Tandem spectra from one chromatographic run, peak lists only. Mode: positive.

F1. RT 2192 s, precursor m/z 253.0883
strong (>30%): 192.9584 211.0160 235.1747
medium (5-30%): 128.9131 167.1214 195.0739 196.2318 209.1703 217.2170 236.1695

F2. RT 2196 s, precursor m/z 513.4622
strong (>30%): 402.2193 458.2809
medium (5-30%): 128.9533 164.1501 164.9207 201.1584 383.2943 416.0852 442.0658 481.1127

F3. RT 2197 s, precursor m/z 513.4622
strong (>30%): 458.4063 495.4015
medium (5-30%): 402.2414 453.2323 455.3496 456.2275 457.8027 469.3070 496.4606 504.8372

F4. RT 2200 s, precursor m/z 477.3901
strong (>30%): 459.4736 460.3533
medium (5-30%): 300.2638 392.0701 392.9662 417.3828 419.3305 431.4479 433.1413 442.2938

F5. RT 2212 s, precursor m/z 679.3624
strong (>30%): 184.0696 661.3046 662.5349
medium (5-30%): 316.0600 353.1181 519.8923 523.7440 531.2798 621.4685 670.7653

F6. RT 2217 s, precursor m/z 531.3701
strong (>30%): 473.4924 513.4520
medium (5-30%): 197.0485 425.2649 431.3884 447.0028 481.1903 487.4279 493.2467 514.3516

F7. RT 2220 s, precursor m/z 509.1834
strong (>30%): 453.1128
medium (5-30%): 223.0008 279.0950
weak (<5%): 397.0748

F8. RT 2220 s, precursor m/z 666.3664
strong (>30%): 509.1850 621.3095
medium (5-30%): 271.2054 279.1142 335.1770 433.1537 453.1225 565.2477
weak (<5%): 215.1430 223.0518

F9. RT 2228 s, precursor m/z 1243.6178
strong (>30%): 621.3630 622.3638 623.4601
weak (<5%): 453.2688 509.2209 565.6465 566.4047 1225.0216

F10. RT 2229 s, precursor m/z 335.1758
strong (>30%): 243.2108 271.2294 279.1423
medium (5-30%): 215.1633 223.0847 277.1629 281.1866
weak (<5%): 205.1930 213.2455 255.1808

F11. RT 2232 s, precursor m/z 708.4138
strong (>30%): 184.0654 621.4719
medium (5-30%): 184.9970 390.2703 622.4388 633.3664 648.5815 663.7366 690.7206 691.6223

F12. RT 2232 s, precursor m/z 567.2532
strong (>30%): 223.0519 455.1284 511.1910 567.2533
medium (5-30%): 224.0550 272.2087 273.2122 279.1141 378.0943 510.1884

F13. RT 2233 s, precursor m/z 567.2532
strong (>30%): 511.2543
medium (5-30%): 336.2141 337.1856 510.2752
weak (<5%): 241.2546 271.2288 272.1796 273.2215 335.2302 455.1967

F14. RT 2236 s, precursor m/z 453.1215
strong (>30%): 397.0788
medium (5-30%): 223.0205 279.1125
weak (<5%): 241.0119

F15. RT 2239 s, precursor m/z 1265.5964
strong (>30%): 643.3568 644.3719 645.3511

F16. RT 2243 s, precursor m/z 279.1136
strong (>30%): 215.0843 223.0065
medium (5-30%): 187.0544 205.0064 261.1299
weak (<5%): 158.9829 197.1986 221.0597 225.1151 262.2868

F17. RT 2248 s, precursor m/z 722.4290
strong (>30%): 183.9819 622.4283 623.4841 704.3733 705.4700
medium (5-30%): 468.3401 515.9900 598.7213 621.5423 663.4479

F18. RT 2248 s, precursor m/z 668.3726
strong (>30%): 623.3158
medium (5-30%): 279.1142 280.1170 435.1587 454.1245 455.1281 510.1872 511.1906 567.2523 622.3124

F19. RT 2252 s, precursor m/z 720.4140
strong (>30%): 621.3606
medium (5-30%): 183.9707 605.5506 702.4667 703.3678
weak (<5%): 357.3392 364.2531 659.6768 660.3732 690.5745

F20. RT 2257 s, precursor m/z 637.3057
strong (>30%): 525.1791 581.2416
medium (5-30%): 337.0230 393.0857 469.1154 637.3041
weak (<5%): 147.1160

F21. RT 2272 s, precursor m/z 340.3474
strong (>30%): 305.3563 323.3589
weak (<5%): 228.2544 241.2209 242.2511 255.3204 270.2979 284.2719 303.3391 322.3586

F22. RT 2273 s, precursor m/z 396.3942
strong (>30%): 223.0519
medium (5-30%): 127.1661 128.9532 131.0943 159.0798 241.0622 277.1081 284.3306 336.0708 356.9115

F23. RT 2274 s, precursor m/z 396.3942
strong (>30%): 223.1300 336.2082 378.3315 379.3571
medium (5-30%): 137.0493 284.3276 311.1712 337.0748 351.7547 387.8540

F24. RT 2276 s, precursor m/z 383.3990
strong (>30%): 338.3519 365.3785
medium (5-30%): 299.1268 305.1735 311.1285 323.2172 325.3101 341.2654 347.0237 348.4263

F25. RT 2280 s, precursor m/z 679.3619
strong (>30%): 401.2797 450.2607 547.8425 594.2892 619.5255 621.5596 643.6552 661.5831 662.5204 670.7266

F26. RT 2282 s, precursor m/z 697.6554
strong (>30%): 599.5998 638.4661 639.7689 655.4434 679.3560 680.4320
medium (5-30%): 577.6918 582.0499 600.5221 637.4178

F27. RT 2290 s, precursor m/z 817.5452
strong (>30%): 576.2792 632.3425
medium (5-30%): 219.1093 631.1364 688.5071
weak (<5%): 459.2839 479.3136 481.3699 687.6077 800.7982

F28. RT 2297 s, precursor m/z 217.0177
strong (>30%): 155.0255 157.1057 173.0218 199.1507
medium (5-30%): 111.1064 128.9181 147.1594 175.0328 189.1109
weak (<5%): 158.0163

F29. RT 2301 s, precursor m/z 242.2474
strong (>30%): 224.1559 225.1196
medium (5-30%): 85.0865 125.0887 182.9351 200.0373 201.1361 206.2492 207.1543 215.8836

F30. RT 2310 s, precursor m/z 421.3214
strong (>30%): 127.1414 276.2650 277.1571 376.3773 403.4207 404.3666
medium (5-30%): 85.0675 128.1498 262.2274 275.2653

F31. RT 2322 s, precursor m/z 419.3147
strong (>30%): 127.0152 275.0443
medium (5-30%): 71.0288 85.0581 113.0305 141.0198 148.9566 261.1711 289.0573 293.0934

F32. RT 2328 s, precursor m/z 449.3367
strong (>30%): 393.2434 431.5019
medium (5-30%): 279.2735 365.0211 389.2633 391.2589 394.2092 404.3707 413.4456 432.4410

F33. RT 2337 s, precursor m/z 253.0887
strong (>30%): 192.9958 211.0281 217.2487 235.1869
medium (5-30%): 123.1407 165.0781 169.0980 195.0697 196.2403 236.2043

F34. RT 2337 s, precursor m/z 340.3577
strong (>30%): 340.3569
medium (5-30%): 128.9532
weak (<5%): 215.7666 234.9180 303.8477 305.3120 323.3243 324.3669 324.9855 329.1699

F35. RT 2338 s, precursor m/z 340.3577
strong (>30%): 322.2765 323.2979
medium (5-30%): 123.0683 182.8917 255.0545 266.2675 280.1850 282.9664 305.3556 312.2756

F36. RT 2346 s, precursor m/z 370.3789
strong (>30%): 195.0358 352.3568
medium (5-30%): 116.9678 268.9486 310.9994 329.0068
weak (<5%): 104.9918 106.0860 128.9529 235.1217

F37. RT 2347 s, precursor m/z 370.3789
strong (>30%): 352.4089
medium (5-30%): 194.9764 314.3116 329.0966 353.4000 355.1602
weak (<5%): 283.1895 288.9660 295.0903 327.2013

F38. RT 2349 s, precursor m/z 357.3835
strong (>30%): 339.3169
medium (5-30%): 203.2612 208.1926 209.0887 269.1952 272.1455 299.1197 325.2732 340.2810 348.8940

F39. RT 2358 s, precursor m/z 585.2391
strong (>30%): 568.1374
medium (5-30%): 211.2285 340.0046
weak (<5%): 566.2697

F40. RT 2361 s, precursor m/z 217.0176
strong (>30%): 154.9901 157.0029 173.0869 199.1294
medium (5-30%): 115.0208 128.9189 175.1652 176.0599 189.1846
weak (<5%): 129.9522

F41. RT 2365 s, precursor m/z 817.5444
strong (>30%): 457.3474 459.3081 479.2066 505.2710 507.2914 688.4324 744.5090 799.5215 817.5325
medium (5-30%): 632.8151

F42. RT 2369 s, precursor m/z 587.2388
strong (>30%): 570.2139
medium (5-30%): 211.1173 212.1211 342.0295 527.3613 543.0601 568.7272 569.5565
weak (<5%): 340.9623 511.2505

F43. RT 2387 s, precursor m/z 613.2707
strong (>30%): 356.1877 358.1336 515.4940 528.1816 529.1358 553.3226 554.3342 569.3900 595.3480 596.6124

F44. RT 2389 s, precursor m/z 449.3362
strong (>30%): 389.2373 393.1085 431.3565 432.4410
medium (5-30%): 327.0093 365.0696 390.3665 391.2279 404.2735 413.3843

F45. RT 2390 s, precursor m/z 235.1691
strong (>30%): 128.8598 179.1265 193.0866 217.0988
medium (5-30%): 109.0413 113.0640 177.1192 180.0820 199.2378 218.1360

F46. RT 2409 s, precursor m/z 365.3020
strong (>30%): 365.3026
medium (5-30%): 109.1004 128.9533 137.1330 165.1062 179.0715 241.7372 247.8388 255.8089 306.7756

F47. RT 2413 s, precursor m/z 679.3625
strong (>30%): 661.6224 662.4911
medium (5-30%): 184.0223 366.1908 593.5135 633.8004 635.0098 665.3132 668.8461 669.9843

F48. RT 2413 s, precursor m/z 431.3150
strong (>30%): 98.9838 149.0231 208.9529 375.2069
medium (5-30%): 125.1326 128.9531 210.9500 343.0135 361.0239 372.9617

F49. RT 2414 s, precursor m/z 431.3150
strong (>30%): 125.0421 141.1422 289.1875 307.1878 319.0345 320.9989 375.3121 413.4027
medium (5-30%): 273.1246 414.2899

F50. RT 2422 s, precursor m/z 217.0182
strong (>30%): 154.9991 157.0199 173.0705 199.0611
medium (5-30%): 110.9632 128.9840 157.8798 175.0266 175.9957 199.8852

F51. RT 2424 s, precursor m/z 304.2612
strong (>30%): 304.2607
medium (5-30%): 128.9534 164.9207 178.2100
weak (<5%): 137.9261

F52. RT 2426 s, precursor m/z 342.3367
strong (>30%): 265.3073 324.3502 325.3295
medium (5-30%): 215.1844 246.9673 256.1617 260.1137 282.1440 285.1597 334.4018

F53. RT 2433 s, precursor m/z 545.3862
strong (>30%): 527.3434 528.2739
medium (5-30%): 448.1893 457.4708 461.1446 487.2944 501.3322 502.2341 509.5816 510.2818

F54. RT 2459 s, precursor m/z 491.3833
strong (>30%): 473.5221
medium (5-30%): 209.2139 407.1087 431.3654 433.2846 445.4873 446.7673 463.3688 474.4352 482.7359

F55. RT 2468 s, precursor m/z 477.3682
strong (>30%): 459.3223
medium (5-30%): 388.0529 392.9696 417.2204 419.2210 429.7276 432.4467 435.4608 460.4035 468.9822

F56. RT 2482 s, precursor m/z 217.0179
strong (>30%): 155.0899 157.0646 173.0872 199.0521
medium (5-30%): 89.1068 100.0456 130.0611 133.0887 161.0458 200.0008

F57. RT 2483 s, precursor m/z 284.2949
strong (>30%): 267.2502 284.2971
medium (5-30%): 249.1994 266.2567
weak (<5%): 129.0778 150.1466 151.1072 153.1247 215.2082 243.1150

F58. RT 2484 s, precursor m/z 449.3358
strong (>30%): 393.1351 431.4306
medium (5-30%): 123.0654 389.2872 395.4024 404.3610 406.2386 413.4757 432.3679 433.1565

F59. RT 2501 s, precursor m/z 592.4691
strong (>30%): 531.3393 574.5054 592.4650
medium (5-30%): 167.9596 507.2243 532.3587 533.4362 534.4264 556.5196 575.5287

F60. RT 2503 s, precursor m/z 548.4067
strong (>30%): 394.4525 530.4675
medium (5-30%): 531.4393
weak (<5%): 376.3992 505.4819

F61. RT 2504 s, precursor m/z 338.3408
strong (>30%): 265.2646 303.2743 321.3057
medium (5-30%): 124.9891 135.0561 177.0279 240.2288 247.2561 254.2558 282.2909

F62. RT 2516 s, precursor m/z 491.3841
strong (>30%): 473.5266 491.3768
medium (5-30%): 431.3113 433.3920 445.5292 474.4144
weak (<5%): 359.2792 446.7806 455.4145 483.1446

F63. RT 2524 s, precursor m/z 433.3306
strong (>30%): 85.0577 127.0610 141.0534 275.0993 289.0953 293.1890 307.1993
medium (5-30%): 99.0915 148.9601
weak (<5%): 320.9556

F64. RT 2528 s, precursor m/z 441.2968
strong (>30%): 441.2939
medium (5-30%): 99.9600 118.9002 122.0500 128.9540 142.0025 251.9328 315.1562 373.9966 392.4082

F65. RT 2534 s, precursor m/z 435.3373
strong (>30%): 85.0999 127.0936 128.0971 141.0505 276.2208 277.2125 290.2186 291.1818 294.2972 417.4874

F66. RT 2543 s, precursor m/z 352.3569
strong (>30%): 317.3050 335.3283
medium (5-30%): 268.3204
weak (<5%): 198.1097 212.1887 226.2315 240.2534 282.3230 296.3691 334.2500

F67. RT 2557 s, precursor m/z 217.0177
strong (>30%): 155.0891 157.1910 173.0173 199.1075
medium (5-30%): 114.1140 129.0845 129.9091 160.9514 175.1412 189.2237

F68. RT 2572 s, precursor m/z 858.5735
strong (>30%): 659.7085 673.6253 771.6495 787.1750 799.6706 840.7330
medium (5-30%): 183.8833 520.3494 531.1857 742.6821

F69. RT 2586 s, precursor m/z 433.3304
strong (>30%): 85.0359 126.9962 141.0175 275.0176 289.0721
medium (5-30%): 99.0354 148.9067 293.1146 307.1189
weak (<5%): 322.9998

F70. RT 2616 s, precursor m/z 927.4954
strong (>30%): 286.9193 927.4980
medium (5-30%): 663.5634 671.3763 842.5493 909.3363
weak (<5%): 685.4605 867.5024

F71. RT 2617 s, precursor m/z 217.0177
strong (>30%): 155.0560 157.0282 173.0476 199.1145
medium (5-30%): 111.0871 115.0103 155.9533 158.0416 175.0445 200.1387

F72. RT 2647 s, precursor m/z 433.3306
strong (>30%): 127.0541 141.0553 275.1279 289.1478
medium (5-30%): 85.0480 99.0430 148.9460 293.1394 307.1740
weak (<5%): 415.4389

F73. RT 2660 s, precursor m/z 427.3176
strong (>30%): 269.1566 315.2377 409.2929
medium (5-30%): 128.9724 185.0662 203.0695 287.2762 297.2684 367.3011 410.3362

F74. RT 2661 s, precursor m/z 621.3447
strong (>30%): 415.2241 565.2693
medium (5-30%): 225.0459 229.1042 239.0352 271.1949 335.2093 337.2504 416.2365 509.2878

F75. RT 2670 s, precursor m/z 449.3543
strong (>30%): 141.0719 142.0869 290.2696 291.2132 308.2421 309.2309 431.3816
medium (5-30%): 85.0546 289.1517 329.3351

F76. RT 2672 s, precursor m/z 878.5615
strong (>30%): 286.9712
medium (5-30%): 513.3531 818.9248 819.8470 861.2191
weak (<5%): 489.5566 574.0494 580.0527 615.6671 791.6979

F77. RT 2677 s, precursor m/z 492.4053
strong (>30%): 448.3487
medium (5-30%): 447.5063 475.3989
weak (<5%): 433.2288 476.4723

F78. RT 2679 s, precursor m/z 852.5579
strong (>30%): 653.7124 765.6728 767.6729 792.6482 793.9405 796.0894 834.7886
medium (5-30%): 184.0609 451.3858 844.0464

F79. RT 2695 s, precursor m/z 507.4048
strong (>30%): 489.4562
medium (5-30%): 225.1189 253.2586 353.3555 423.1261 447.5069 448.5384 471.5391 490.3852 498.9142

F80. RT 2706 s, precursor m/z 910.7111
strong (>30%): 648.7281 649.6277 650.7664
medium (5-30%): 283.0137 285.0112 514.4959 627.5351 651.7104 880.5697 892.9123

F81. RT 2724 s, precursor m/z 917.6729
strong (>30%): 469.3584 470.3649 471.3599

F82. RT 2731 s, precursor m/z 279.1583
strong (>30%): 205.0354 261.2380
medium (5-30%): 148.9594 167.0586 204.0478 219.0744 233.1373 237.1662 243.1764 262.2508

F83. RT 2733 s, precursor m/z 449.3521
strong (>30%): 149.0232 150.0264
medium (5-30%): 151.0274 184.7799 188.8860 203.1382 234.0284 258.1729 268.0809 375.8535

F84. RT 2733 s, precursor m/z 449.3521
strong (>30%): 85.0214 141.0138 142.0138 289.0525 290.1387 291.1266 308.1544 309.1822
medium (5-30%): 86.0568 98.9998

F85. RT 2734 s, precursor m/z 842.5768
strong (>30%): 262.2603 463.3474 500.5562 518.6337 657.8285 680.7355 824.7646
medium (5-30%): 487.2257 782.5654 799.7106

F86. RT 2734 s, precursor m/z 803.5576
strong (>30%): 184.0731 219.1741 220.1775
medium (5-30%): 221.1805
weak (<5%): 185.0753 421.7788 531.4315

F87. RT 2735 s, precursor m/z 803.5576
strong (>30%): 219.1267 220.1139 786.5167
medium (5-30%): 203.0837 221.1040 729.9167 730.5577 785.4819
weak (<5%): 204.0632 562.2582

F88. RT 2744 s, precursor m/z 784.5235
strong (>30%): 184.0730 219.1738
medium (5-30%): 163.1118 203.1428 204.1448 220.1775 260.1637 261.1681 347.1823 437.3356

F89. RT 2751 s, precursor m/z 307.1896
strong (>30%): 148.9396 166.9541
medium (5-30%): 85.0266 99.0193 141.0593 289.0824
weak (<5%): 251.0992

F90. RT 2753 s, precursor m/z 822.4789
strong (>30%): 459.2445 483.4203 484.4366 604.4450 623.6642 766.5502 804.6495
medium (5-30%): 386.2963 460.4033 763.6849

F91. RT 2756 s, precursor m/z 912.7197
strong (>30%): 632.3550 650.4312 652.6170
medium (5-30%): 287.0927 649.6393 693.1096 806.6987 811.5447 825.6799 852.6603

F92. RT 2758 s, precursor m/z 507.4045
strong (>30%): 489.4301
medium (5-30%): 123.1291 193.0585 222.9359 224.9982 253.0451 409.2621 447.5030 477.2841 490.4275

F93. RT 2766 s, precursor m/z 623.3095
strong (>30%): 267.2225 606.1807
medium (5-30%): 321.9909 567.3416 604.7791
weak (<5%): 249.2851 563.5010 586.7454 606.9487

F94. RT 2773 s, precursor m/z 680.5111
strong (>30%): 184.0730
medium (5-30%): 185.0765 186.0773

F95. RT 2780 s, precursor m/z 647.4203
strong (>30%): 535.2965 591.3585 647.4214
medium (5-30%): 479.2340

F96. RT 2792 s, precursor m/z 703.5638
strong (>30%): 184.0232
medium (5-30%): 184.9674 185.9756 685.5858
weak (<5%): 644.5277

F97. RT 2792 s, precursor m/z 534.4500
strong (>30%): 423.1716 479.2341
medium (5-30%): 155.9884 262.2523 332.1246 367.1104 407.4664 465.7213
weak (<5%): 441.9279 498.9816

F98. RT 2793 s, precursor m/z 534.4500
strong (>30%): 479.3111 516.5602 517.5279
medium (5-30%): 349.0306 447.4160 451.4604 474.3675 498.4724 499.5581 525.8186

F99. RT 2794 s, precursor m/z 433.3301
strong (>30%): 85.0500 127.0187 141.1239 148.9548 275.1000 289.1705
medium (5-30%): 307.1526 320.9982 322.8383 415.3990

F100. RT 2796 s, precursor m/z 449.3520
strong (>30%): 141.0811 142.0771 289.1309 290.1885 291.1461
medium (5-30%): 85.0631 99.0624 143.0478 308.1715 309.2130

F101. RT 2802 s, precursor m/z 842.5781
strong (>30%): 184.0796 657.7744 702.1642 723.6945 724.6232 741.5995 782.7550 793.0288 824.6201 842.5864

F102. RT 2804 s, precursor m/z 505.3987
strong (>30%): 487.4500
medium (5-30%): 209.2050 281.1666 371.3641 375.4466 445.5251 469.4275 479.0612 488.5661 497.3784

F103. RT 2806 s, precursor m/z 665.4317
strong (>30%): 541.4771 591.3577 647.4216
medium (5-30%): 146.9817 479.2326 497.2447 501.4802 535.2972 553.3016
weak (<5%): 540.4683

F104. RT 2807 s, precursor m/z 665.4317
strong (>30%): 609.4264 647.5067
medium (5-30%): 541.5736 591.4752
weak (<5%): 648.2324

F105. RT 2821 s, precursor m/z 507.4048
strong (>30%): 489.5427
medium (5-30%): 224.9632 419.3748 447.4521 448.2695 449.4334 461.4084 462.4797 471.5365 490.4429

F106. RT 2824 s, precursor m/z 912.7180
strong (>30%): 286.9718 793.6840
medium (5-30%): 649.7150 652.7601 825.7163 826.7112 827.6788 863.8030 894.6649 895.8813

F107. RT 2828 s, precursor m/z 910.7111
strong (>30%): 649.4769 650.6147 851.6261 893.3828
medium (5-30%): 283.1376 628.8297 668.7348 727.6331 821.5035 865.5324

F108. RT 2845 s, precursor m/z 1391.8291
strong (>30%): 685.4834 698.6233 767.3885 878.8002 929.4512 1045.3070 1230.9888 1373.3647
medium (5-30%): 1251.1594 1355.9806

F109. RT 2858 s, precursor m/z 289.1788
strong (>30%): 271.1088 272.2392
medium (5-30%): 104.9694 107.0599 120.9525 215.2624 227.2292 228.9482 233.2367 247.1803

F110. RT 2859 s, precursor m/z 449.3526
strong (>30%): 149.0231 150.0264 449.3587
medium (5-30%): 151.0283
weak (<5%): 123.1161 164.8746 261.8206 337.2360 364.9010 413.3829

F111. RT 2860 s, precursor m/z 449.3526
strong (>30%): 141.0708 142.1016 289.2125 290.2274 291.1845
medium (5-30%): 85.0555 99.0536 143.0788 308.2119 309.2172

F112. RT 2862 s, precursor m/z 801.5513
strong (>30%): 184.0732 219.1740
medium (5-30%): 146.9819 618.4545
weak (<5%): 308.9657 312.3775 458.1119 562.4939 596.4753 617.4456

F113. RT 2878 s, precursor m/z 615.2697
strong (>30%): 327.3368 328.3187 598.2848
medium (5-30%): 239.1901 240.1932 241.2091 329.2319 342.0205 596.5114 597.5143

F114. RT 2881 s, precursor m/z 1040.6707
strong (>30%): 536.6337 1022.7978
medium (5-30%): 554.7504 698.7047 777.6997 860.8022 878.6592 982.7405 1002.8261
weak (<5%): 797.7897

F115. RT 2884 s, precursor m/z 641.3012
strong (>30%): 469.3680 517.5567 557.4105 585.7270 596.5527 623.6652 624.7200 634.7351
medium (5-30%): 406.1773 581.5889

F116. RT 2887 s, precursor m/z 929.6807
strong (>30%): 286.9896 469.3276 483.3445
medium (5-30%): 125.9826 326.9245 329.1695 396.0991 458.4434 494.1352 547.4019

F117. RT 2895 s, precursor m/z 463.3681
strong (>30%): 85.0807 141.0163 142.1138 156.0817 290.1414 291.2000 305.1423 308.1947 309.2266 445.4210

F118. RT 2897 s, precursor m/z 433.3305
strong (>30%): 85.0156 127.1151 141.0263 275.0492 289.2407 293.2278 307.1496 320.9070 322.8803
medium (5-30%): 148.9408

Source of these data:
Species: Homo sapiens
MS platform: LTQ Orbitrap Velos
Run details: time: 7 hours; treatment: MERS-CoV expressing RFP infection; material: Calu-3 2B4 cells; method: lipidomics, positive mode
Dataset: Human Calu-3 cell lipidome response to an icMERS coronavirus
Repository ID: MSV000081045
